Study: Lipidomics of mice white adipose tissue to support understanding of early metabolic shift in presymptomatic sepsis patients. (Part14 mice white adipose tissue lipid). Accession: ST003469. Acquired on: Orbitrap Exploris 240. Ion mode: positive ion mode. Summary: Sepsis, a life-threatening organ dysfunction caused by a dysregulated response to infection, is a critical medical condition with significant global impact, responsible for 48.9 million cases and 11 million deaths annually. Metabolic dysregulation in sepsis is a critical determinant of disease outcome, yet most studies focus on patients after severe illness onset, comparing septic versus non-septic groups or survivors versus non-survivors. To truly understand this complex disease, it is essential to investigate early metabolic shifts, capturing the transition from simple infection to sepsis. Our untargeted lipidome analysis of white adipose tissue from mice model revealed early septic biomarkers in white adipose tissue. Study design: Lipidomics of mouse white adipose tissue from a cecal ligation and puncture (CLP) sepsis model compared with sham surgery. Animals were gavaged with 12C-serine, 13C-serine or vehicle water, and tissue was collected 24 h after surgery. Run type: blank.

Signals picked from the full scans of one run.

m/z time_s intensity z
859.881 798 4.1e5 -
784.130 798 4.0e5 -
753.222 798 3.7e5 -
774.195 798 3.7e5 -
923.678 798 3.6e5 -
863.635 798 3.6e5 -
927.490 798 3.6e5 -
786.831 798 3.6e5 -
696.651 798 3.6e5 -
754.307 798 3.4e5 -
772.902 798 3.3e5 -
792.334 798 3.3e5 -
740.435 798 3.3e5 -
850.377 798 3.1e5 -
830.985 798 3.1e5 -
759.682 798 2.7e5 -
746.663 798 2.7e5 -
835.736 798 2.7e5 -
883.649 798 2.6e5 -
1154.603 798 2.6e5 -
900.660 798 2.5e5 -
1038.769 798 2.5e5 -
849.055 798 2.3e5 -
790.583 798 9.5e5 -
771.014 798 8.6e5 -
777.574 798 8.5e5 -
772.569 798 7.6e5 -
837.740 798 7.2e5 -
850.626 798 6.9e5 -
832.489 798 6.7e5 -
827.108 798 6.4e5 2
837.865 798 6.2e5 -
776.077 798 6.1e5 -
817.854 798 5.6e5 -
830.734 798 5.6e5 -
825.231 798 5.5e5 -
812.473 798 5.5e5 -
774.238 798 5.3e5 -
774.458 798 5.3e5 -
768.692 798 5.3e5 -
803.215 798 5.1e5 -
834.366 798 4.9e5 -
748.552 798 4.8e5 1
865.635 798 4.8e5 -
813.265 798 4.7e5 -
775.792 798 4.6e5 -
848.625 798 4.6e5 -
782.243 798 4.6e5 3
844.997 798 4.5e5 -
759.896 798 4.5e5 -
850.749 798 4.5e5 -
810.472 798 4.5e5 -
781.452 798 4.4e5 -
825.107 798 4.3e5 -
814.223 798 4.3e5 -
759.779 798 4.3e5 -
792.250 798 4.3e5 3
754.668 798 4.2e5 -
858.000 798 4.2e5 -
763.008 798 4.2e5 -
758.116 798 4.2e5 -
818.046 798 4.2e5 -
746.555 798 4.1e5 -
769.458 798 4.1e5 -
748.440 798 4.1e5 -
799.714 798 4.1e5 -
786.955 798 4.1e5 -
754.557 798 4.0e5 -
868.640 798 4.0e5 -
710.520 798 4.0e5 -
782.466 798 4.0e5 -
806.482 798 4.0e5 -
917.670 798 4.0e5 -
781.325 798 3.9e5 -
792.209 798 3.7e5 2
811.263 798 3.7e5 3
724.536 798 3.7e5 -
939.100 798 3.7e5 -
776.243 798 3.6e5 -
848.871 798 3.5e5 -
780.797 798 3.5e5 -
1169.364 798 3.5e5 2
832.114 798 3.5e5 -
863.387 798 3.4e5 -
727.541 798 3.4e5 -
887.150 798 3.2e5 -
847.244 798 3.1e5 -
748.663 798 3.1e5 -
1067.788 798 3.0e5 -
1023.753 798 3.0e5 -
916.083 798 2.8e5 -
741.880 798 2.8e5 -
855.629 798 2.8e5 -
1082.053 798 2.7e5 -
1068.043 798 2.6e5 -
788.582 799 9.3e5 3
819.604 799 9.3e5 -
814.100 799 8.3e5 2
806.595 799 7.9e5 -
850.500 799 7.9e5 -
